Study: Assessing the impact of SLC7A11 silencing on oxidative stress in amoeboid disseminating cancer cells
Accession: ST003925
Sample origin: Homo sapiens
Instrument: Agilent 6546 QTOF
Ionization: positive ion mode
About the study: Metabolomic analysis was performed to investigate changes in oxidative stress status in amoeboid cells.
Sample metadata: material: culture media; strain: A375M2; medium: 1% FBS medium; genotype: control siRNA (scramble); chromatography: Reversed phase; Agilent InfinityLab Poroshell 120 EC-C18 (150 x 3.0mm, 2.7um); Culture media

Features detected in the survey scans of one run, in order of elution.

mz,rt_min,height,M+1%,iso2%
223.140,9.06,1.3e4,-,-
164.984,9.06,1.2e4,-,-
694.610,9.06,1.0e4,105,-
196.915,9.06,1.0e4,-,-
434.842,9.06,9.9e3,-,-
246.932,9.06,8.5e3,-,-
258.880,9.06,8.1e3,-,-
218.888,9.06,7.9e3,-,-
109.942,9.06,7.5e3,-,-
599.381,9.06,6.7e3,-,-
376.892,9.06,6.5e3,-,-
239.965,9.06,6.4e3,-,-
102.925,9.08,2.4e4,-,-
244.151,9.08,7.7e3,-,-
561.515,9.08,7.1e3,-,-
136.049,9.10,2.9e4,10,-
212.145,9.10,8.0e3,-,-
120.080,9.11,3.8e4,10,-
134.096,9.11,1.5e4,-,-
634.342,9.11,1.1e4,86,-
701.892,9.11,7.1e3,-,-
680.188,9.13,2.0e4,29,21
634.094,9.13,1.1e4,94,-
295.126,9.13,1.1e4,-,-
617.142,9.13,8.8e3,-,-
317.108,9.13,6.9e3,-,-
122.044,9.15,3.3e4,-,-
347.049,9.15,3.3e4,20,-
309.102,9.15,3.1e4,-,-
395.920,9.15,2.8e4,11,-
341.996,9.15,2.1e4,21,-
518.105,9.15,1.5e4,-,-
401.937,9.15,1.4e4,-,-
144.039,9.15,1.4e4,-,-
512.088,9.15,1.4e4,27,-
339.083,9.15,1.4e4,28,-
343.985,9.15,1.3e4,-,-
363.978,9.15,1.2e4,25,-
440.110,9.15,1.2e4,20,-
396.894,9.15,1.1e4,-,-
182.020,9.15,1.1e4,-,-
496.111,9.15,1.0e4,-,-
544.992,9.15,1.0e4,-,-
577.897,9.15,9.4e3,-,-
566.975,9.15,9.3e3,-,-
124.060,9.15,9.1e3,-,-
346.137,9.15,9.0e3,-,-
407.953,9.15,8.8e3,-,-
112.006,9.15,8.4e3,-,-
702.169,9.15,8.2e3,-,-
714.938,9.15,6.9e3,-,-
287.083,9.15,6.6e3,-,-
418.876,9.15,6.6e3,-,-
323.106,9.15,6.3e3,-,-
353.066,9.16,4.7e4,20,-
281.078,9.16,3.5e4,-,-
331.072,9.16,2.6e4,24,19
506.071,9.16,2.5e4,27,-
538.976,9.16,2.2e4,21,-
128.001,9.16,1.8e4,-,-
468.125,9.16,1.6e4,40,-
490.095,9.16,1.5e4,48,23
253.061,9.16,1.5e4,-,-
385.971,9.16,1.5e4,-,-
501.030,9.16,1.4e4,-,-
265.101,9.16,1.4e4,-,-
523.002,9.16,1.3e4,37,26
329.061,9.16,1.3e4,-,-
127.065,9.16,1.3e4,-,-
202.923,9.16,1.2e4,-,-
100.027,9.16,1.0e4,-,-
363.990,9.16,1.0e4,-,-
682.034,9.16,1.0e4,-,-
365.967,9.16,9.4e3,-,-
112.977,9.16,8.2e3,-,-
331.085,9.16,7.7e3,-,-
204.002,9.16,6.9e3,-,-
555.915,9.16,6.5e3,-,-
100.010,9.18,2.1e4,-,-
357.073,9.18,2.0e4,-,-
120.988,9.18,1.6e4,-,-
472.153,9.20,2.6e4,42,23
363.159,9.20,1.5e4,-,-
390.156,9.20,1.4e4,-,-
686.071,9.20,9.3e3,34,-
631.187,9.20,9.2e3,39,-
664.092,9.21,1.6e4,31,-
102.090,9.21,7.0e3,-,-
120.043,9.23,4.1e4,13,-
105.044,9.23,2.5e4,-,-
162.090,9.23,1.9e4,-,-
345.074,9.23,1.8e4,-,-
827.152,9.23,1.7e4,51,-
651.192,9.23,1.4e4,41,-
794.247,9.23,1.3e4,36,-
543.015,9.23,1.0e4,29,-
374.913,9.23,9.7e3,-,-
117.056,9.23,8.0e3,-,-
849.129,9.23,7.9e3,50,-
345.083,9.23,7.4e3,-,-
